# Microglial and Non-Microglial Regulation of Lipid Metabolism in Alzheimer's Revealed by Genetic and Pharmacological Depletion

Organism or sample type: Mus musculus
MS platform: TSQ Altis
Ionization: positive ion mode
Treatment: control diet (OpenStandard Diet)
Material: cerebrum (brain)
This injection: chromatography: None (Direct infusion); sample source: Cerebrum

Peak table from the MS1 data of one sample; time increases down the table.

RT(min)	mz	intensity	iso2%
6.23	983.8	2.3e5	-
6.23	610.0	2.3e5	-
6.23	699.2	2.1e5	-
6.24	969.9	5.8e5	-
6.24	654.6	4.6e5	-
6.24	704.2	2.7e5	-
6.24	958.7	2.6e5	-
6.24	991.2	2.1e5	-
6.24	643.0	2.1e5	-
6.24	873.0	2.1e5	-
6.24	719.0	2.1e5	-
6.25	676.5	5.1e5	-
6.25	675.8	3.8e5	-
6.25	865.6	3.2e5	-
6.25	831.3	3.1e5	-
6.25	900.9	3.1e5	-
6.25	866.7	3.1e5	-
6.25	866.2	3.0e5	-
6.25	955.0	3.0e5	-
6.25	966.9	2.5e5	-
6.25	864.8	2.5e5	-
6.25	984.6	2.4e5	-
6.25	864.0	2.1e5	-
6.27	748.2	4.4e5	-
6.27	910.1	3.9e5	-
6.27	662.2	2.5e5	-
6.27	944.3	2.4e5	-
6.27	853.0	2.3e5	-
6.27	875.8	2.0e5	-
6.27	966.2	1.9e5	-
6.28	706.5	4.4e5	-
6.28	877.5	4.0e5	-
6.28	938.6	2.6e5	-
6.28	627.2	2.0e5	-
6.29	623.4	7.6e5	-
6.29	986.5	2.0e5	-
6.31	614.4	5.3e5	-
6.31	925.8	4.4e5	-
6.31	996.9	2.9e5	-
6.31	936.9	2.8e5	-
6.31	881.1	2.2e5	-
6.32	627.6	8.6e5	-
6.32	824.7	3.1e5	-
6.32	875.7	2.7e5	-
6.32	975.5	2.7e5	-
6.32	637.7	2.5e5	-
6.32	726.9	2.2e5	-
6.32	971.4	2.0e5	-
6.33	867.5	4.8e5	-
6.33	868.6	4.7e5	-
6.33	858.4	3.2e5	-
6.33	898.0	3.1e5	-
6.33	916.5	2.7e5	-
6.33	720.9	2.6e5	-
6.33	957.5	2.1e5	-
6.33	886.3	2.0e5	-
6.35	940.8	4.6e5	-
6.35	625.1	3.1e5	-
6.35	942.1	3.0e5	-
6.35	609.6	3.0e5	-
6.35	895.5	2.8e5	-
6.35	658.5	2.5e5	-
6.35	826.0	2.2e5	-
6.35	952.9	2.1e5	-
6.35	657.0	2.1e5	-
6.36	609.4	4.8e5	-
6.36	889.5	4.0e5	-
6.36	880.5	2.3e5	-
6.36	937.9	2.3e5	-
6.37	954.5	4.9e5	-
6.37	875.3	3.2e5	-
6.37	930.2	2.5e5	-
6.37	994.1	2.2e5	-
6.37	923.8	2.2e5	-
6.37	993.2	2.1e5	-
6.39	827.6	9.4e5	-
6.39	966.5	2.8e5	-
6.39	718.2	2.6e5	-
6.39	973.8	2.5e5	-
6.39	714.8	2.4e5	-
6.39	950.7	2.3e5	-
6.39	634.9	2.1e5	-
6.39	612.7	1.9e5	-
6.40	970.9	6.4e5	-
6.40	879.9	3.6e5	-
6.40	749.8	3.6e5	-
6.40	903.5	2.6e5	-
6.40	867.9	2.3e5	-
6.40	959.3	2.3e5	-
6.41	673.0	5.6e5	-
6.41	673.8	4.1e5	-
6.41	870.1	2.7e5	-
6.41	904.4	2.5e5	-
6.41	869.2	2.4e5	-
6.43	909.5	5.5e5	-
6.43	619.3	2.9e5	-
6.43	983.9	2.9e5	-
6.43	675.8	2.6e5	-
6.43	959.8	2.2e5	-
6.43	877.9	2.1e5	-
